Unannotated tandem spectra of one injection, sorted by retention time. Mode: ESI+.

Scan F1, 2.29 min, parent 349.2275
Major [> 20 %] at m/z 82.036 125.057 153.053 154.057 164.050 185.075 186.088 221.091 237.865 251.095 259.190 275.114 312.136 329.173.

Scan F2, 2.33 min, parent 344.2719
Major [> 20 %] at m/z 153.056 182.086 189.145 203.126 205.070 215.109 237.062 293.116 298.101 315.054 327.061 327.204 328.209 342.209.

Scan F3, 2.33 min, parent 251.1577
Major [> 20 %] at m/z 109.098 110.071 116.107 128.986 133.972 184.000 186.106 194.982 197.022 202.993 204.080 208.975 227.951 229.078.

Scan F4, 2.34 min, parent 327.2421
Major [> 20 %] at m/z 177.113 184.006 229.058 239.158 246.869 249.132 267.269 285.279 286.284 286.318 325.275.
Moderate [5–20 %] at m/z 123.122 149.867 308.918.

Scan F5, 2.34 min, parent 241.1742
Major [> 20 %] at m/z 97.038 104.135 109.102 123.045 133.099 141.117 147.117 160.965 169.049 171.026 197.125 238.150 239.045 239.086.

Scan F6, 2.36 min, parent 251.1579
Major [> 20 %] at m/z 121.038 128.952 137.027 192.979 200.044 203.143 211.948 211.992 216.969 220.926 223.018 226.967 229.076 249.074.

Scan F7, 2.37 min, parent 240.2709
Major [> 20 %] at m/z 95.090 101.061 111.018 130.854 139.078 174.977 189.129 199.844 201.954 205.196 220.943 221.032 221.062 223.060.

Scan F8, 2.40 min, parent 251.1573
Major [> 20 %] at m/z 95.059 98.054 110.021 111.907 117.969 133.977 137.095 144.021 167.794 177.010 211.928 217.021 219.161 249.073.

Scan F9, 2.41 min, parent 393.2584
Major [> 20 %] at m/z 100.933 149.025 176.992 189.205 207.064 216.089 279.162 304.072 310.234 324.045 333.865 345.082 345.208 373.249.

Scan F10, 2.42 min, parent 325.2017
Major [> 20 %] at m/z 100.040 129.033 183.097 192.018 267.007 267.266 278.092 281.180 285.037 293.108 299.072 303.285 308.170 323.150.

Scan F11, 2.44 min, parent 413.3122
Major [> 20 %] at m/z 120.085 182.124 211.803 214.928 216.123 229.016 251.089 256.895 281.093 353.161 388.972 410.230 411.186 411.242.

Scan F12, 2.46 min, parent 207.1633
Major [> 20 %] at m/z 92.990 95.086 115.966 131.007 151.075 163.083 163.940 165.089 165.982 170.015 171.021 205.010.

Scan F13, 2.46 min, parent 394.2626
Major [> 20 %] at m/z 115.040 155.038 175.009 186.017 219.016 223.004 229.118 232.252 248.953 294.958 320.876 321.161 329.180 336.068.

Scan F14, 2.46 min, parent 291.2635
Major [> 20 %] at m/z 102.094 111.983 142.126 160.134 178.977 181.092 207.144 270.818 273.222 274.213 280.094 289.130 289.160 289.214.

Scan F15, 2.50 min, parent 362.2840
Major [> 20 %] at m/z 135.113 211.077 216.113 225.955 228.083 253.085 297.152 305.055 322.903 325.169 333.657 341.910 347.155 347.318.

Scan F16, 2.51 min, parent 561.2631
Major [> 20 %] at m/z 151.984 157.059 179.955 209.070 216.073 284.163 341.973 343.056 384.093 392.228 394.975 414.281 486.771 559.284.

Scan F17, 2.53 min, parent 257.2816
Major [> 20 %] at m/z 125.108 174.066 179.110 195.063 195.130 206.106 207.101 219.081 221.127 237.230.

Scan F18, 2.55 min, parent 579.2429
Major [> 20 %] at m/z 175.078 197.097 200.886 269.010 303.091 323.115 346.962 355.127 369.193 413.274 475.190 499.136 504.225 577.183.

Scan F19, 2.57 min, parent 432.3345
Major [> 20 %] at m/z 133.088 415.255 416.254.
Moderate [5–20 %] at m/z 135.097 138.020 177.117 265.177 288.062 305.135 310.932 327.205 364.992 393.226 413.335.

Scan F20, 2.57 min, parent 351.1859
Major [> 20 %] at m/z 129.092 150.025 155.909 199.951 206.912 254.897 270.900 278.060 281.998 284.107 314.154 315.195 337.265 342.209.

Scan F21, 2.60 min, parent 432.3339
Major [> 20 %] at m/z 415.255 416.261.
Moderate [5–20 %] at m/z 133.093 184.938 205.110 268.234 275.052 356.080 370.196 387.244 389.125 407.932 416.695 430.240.

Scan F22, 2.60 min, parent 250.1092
Major [> 20 %] at m/z 107.057 117.055 155.969 188.020 193.068 199.979 203.047 204.111 213.216 217.139 227.171 229.116 230.141 232.025.

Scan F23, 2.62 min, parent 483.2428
Major [> 20 %] at m/z 125.139 135.085 137.081 153.060 202.101 223.066 239.104 254.106 281.130 295.149 299.097 308.062 336.860 398.241.

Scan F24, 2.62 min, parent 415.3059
Major [> 20 %] at m/z 147.043 156.076 177.116 220.944 243.105 263.976 283.179 297.142 308.880 327.207 381.129 398.356 413.266 413.748.

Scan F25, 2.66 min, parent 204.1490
Major [> 20 %] at m/z 158.119.
Moderate [5–20 %] at m/z 106.913 133.111 143.015 143.108 146.929 159.122 160.083 163.083 163.945 186.112 186.960 193.023 202.180.

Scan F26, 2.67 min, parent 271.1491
Major [> 20 %] at m/z 130.982 146.062 158.955 161.990 183.084 184.800 193.001 223.054 225.038 229.016 237.111 247.029 254.249 269.111.

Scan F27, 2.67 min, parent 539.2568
Major [> 20 %] at m/z 172.957 207.070 211.153 267.007 275.332 283.075 307.200 335.098 401.069 425.096 464.735 467.544 536.894 537.295.

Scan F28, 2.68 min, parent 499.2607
Major [> 20 %] at m/z 141.068 211.077 238.166 254.989 275.996 281.148 319.136 328.077 331.093 372.085 389.078 396.860 460.105 489.251.

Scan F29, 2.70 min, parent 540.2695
Major [> 20 %] at m/z 115.044 137.058 151.046 169.052 181.052 285.020 309.124 375.143 441.020 480.475 481.478 500.498 510.496 523.184.

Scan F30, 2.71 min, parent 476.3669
Major [> 20 %] at m/z 459.279 460.282.
Moderate [5–20 %] at m/z 133.086 145.124 177.119 193.054 301.131 369.048 371.226 387.252 391.119 391.248 460.186 469.400.

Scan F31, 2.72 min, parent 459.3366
Major [> 20 %] at m/z 90.037 133.088 177.108 213.068 254.106 263.133 312.154 327.205 341.952 383.206 397.134 414.849 442.292 457.206.

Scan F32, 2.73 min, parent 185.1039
Major [> 20 %] at m/z 95.012 98.958 112.019 118.944 126.888 141.959 147.031 150.038 154.066 155.071 159.864 159.967 167.109.
Moderate [5–20 %] at m/z 143.901.

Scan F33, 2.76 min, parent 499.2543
Major [> 20 %] at m/z 154.081 169.052 207.113 227.117 318.834 325.132 339.106 339.172 339.234 343.104 363.049 397.198 457.331 497.245.

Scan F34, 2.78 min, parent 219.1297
Major [> 20 %] at m/z 115.065 128.063 145.064 157.067 159.083 169.987 174.070 175.074 181.087 189.091 199.145 201.095 201.962 217.109.

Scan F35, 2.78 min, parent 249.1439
Major [> 20 %] at m/z 92.070 117.068 129.072 132.089 143.046 145.064 160.053 177.063 188.088 196.115 201.098 232.104 247.114 249.148.

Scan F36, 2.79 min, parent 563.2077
Major [> 20 %] at m/z 168.109 208.111 263.123 265.163 305.177 339.135 346.085 362.003 411.210 438.117 462.657 498.532 541.617 543.313.

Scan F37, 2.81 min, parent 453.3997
Major [> 20 %] at m/z 114.095 197.064 209.081 209.165 212.938 227.093 228.181 313.939 324.150 331.111 337.156 355.832 366.039 381.665.

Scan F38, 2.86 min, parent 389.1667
Major [> 20 %] at m/z 111.044 149.021 171.099 181.087 203.101 209.168 269.144 271.126 279.162 315.192 328.059 337.057 371.235 387.197.

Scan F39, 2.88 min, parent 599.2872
Major [> 20 %] at m/z 120.083 170.842 198.996 230.065 237.979 274.903 281.107 358.110 369.086 415.024 458.685 518.978 526.512 590.628.

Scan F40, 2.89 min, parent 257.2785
Major [> 20 %] at m/z 98.980 108.949 112.023 120.081 151.151 153.092 172.074 185.984 207.139 216.981 237.224 240.148 247.067 255.173.

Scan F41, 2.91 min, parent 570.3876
Major [> 20 %] at m/z 131.945 162.020 181.071 223.947 290.166 297.077 311.129 421.110 477.397 500.761 526.499 538.057 554.656 568.627.

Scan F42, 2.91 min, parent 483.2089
Major [> 20 %] at m/z 151.040 181.050 182.054 283.082.
Moderate [5–20 %] at m/z 97.066 115.061 181.100 203.095 295.823 317.060 343.101 361.190 369.152 463.248.

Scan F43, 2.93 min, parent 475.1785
Major [> 20 %] at m/z 181.047 238.117 297.156 323.026 337.113 355.975 382.105 383.849 413.275 415.182 423.167 441.234 446.058 473.191.

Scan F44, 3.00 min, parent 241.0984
Major [> 20 %] at m/z 77.014 78.042 133.086 134.109 155.116 159.088 159.966 164.002 180.114 181.048 182.052 188.132 194.037 205.085.

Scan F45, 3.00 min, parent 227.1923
Major [> 20 %] at m/z 93.945 107.038 109.105 127.111 135.077 135.118 145.100 168.970 185.128 186.958 191.141 194.087 209.155 218.991.

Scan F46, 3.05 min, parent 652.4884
Major [> 20 %] at m/z 131.047 134.093 267.164 285.128 309.184 353.214 379.164 393.187 441.273 580.294 635.384 636.393 637.385 648.661.

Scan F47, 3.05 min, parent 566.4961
Major [> 20 %] at m/z 114.092 116.926 189.124 209.166 227.172 244.918 267.151 281.145 305.133 307.114 321.175 325.199 353.982 411.200.

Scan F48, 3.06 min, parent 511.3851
Major [> 20 %] at m/z 137.061 144.868 151.039 153.076 167.076 181.049 185.085 209.054 226.025 267.158 343.419 383.180 450.791 466.141.

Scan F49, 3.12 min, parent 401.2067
Major [> 20 %] at m/z 145.055 217.094 235.242 247.091 262.092 269.048 272.147 310.090 319.121 331.115 379.099 383.149 384.146 390.775.

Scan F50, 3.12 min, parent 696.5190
Major [> 20 %] at m/z 79.917 99.064 100.075 173.999 199.073 228.031 325.167 399.257 520.157 521.069 603.199 617.286 679.409 693.132.

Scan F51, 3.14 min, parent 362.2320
Major [> 20 %] at m/z 105.033 140.050 181.061 222.068 231.064 241.904 245.966 262.122 295.090 296.079 314.054 319.064 351.200 351.701.

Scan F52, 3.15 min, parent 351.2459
Major [> 20 %] at m/z 217.015 217.097 232.130 238.067 250.087 288.108 310.089 311.085 313.096 317.091 319.096 328.097 333.137 349.104.

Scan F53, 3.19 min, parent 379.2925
Major [> 20 %] at m/z 183.064 209.979 221.144 229.132 232.128 320.078 335.072 342.201 362.226 370.736 371.237 373.216 374.214 377.164.

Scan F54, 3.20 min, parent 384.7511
Major [> 20 %] at m/z 84.865 291.194 293.687 318.084 328.101 329.689 351.696 365.203 365.703 368.214 373.720 382.227 383.124 383.201.

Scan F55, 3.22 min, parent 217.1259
Major [> 20 %] at m/z 96.894 99.048 120.028 174.994 192.997 198.011 215.079.

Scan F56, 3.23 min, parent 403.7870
Major [> 20 %] at m/z 395.228 395.726.
Moderate [5–20 %] at m/z 177.120 205.865 210.115 237.950 360.119 375.127 384.737 385.233 392.750 393.249 395.275 396.227.

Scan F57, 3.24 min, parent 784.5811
Major [> 20 %] at m/z 89.058 137.057 177.110 247.075 353.220 392.031 492.428 611.353 660.839 707.152 717.779 720.618 767.460 780.965.

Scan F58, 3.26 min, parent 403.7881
Major [> 20 %] at m/z 119.051 139.074 190.059 252.164 254.136 361.048 378.688 383.703 384.729 386.088 393.248 395.220 395.730 402.212.

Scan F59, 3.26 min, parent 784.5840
Major [> 20 %] at m/z 175.095 203.037 227.008 246.028 337.125 351.225 406.004 549.325 612.671 650.704 671.237 711.815 734.760 770.324.

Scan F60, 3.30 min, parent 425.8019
Major [> 20 %] at m/z 109.036 177.128 216.109 406.774 414.754 415.264 417.238 417.748 418.242.
Moderate [5–20 %] at m/z 155.096 370.048 406.245 414.765 423.275.

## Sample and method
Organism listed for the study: Homo sapiens
Instrument: maXis
Study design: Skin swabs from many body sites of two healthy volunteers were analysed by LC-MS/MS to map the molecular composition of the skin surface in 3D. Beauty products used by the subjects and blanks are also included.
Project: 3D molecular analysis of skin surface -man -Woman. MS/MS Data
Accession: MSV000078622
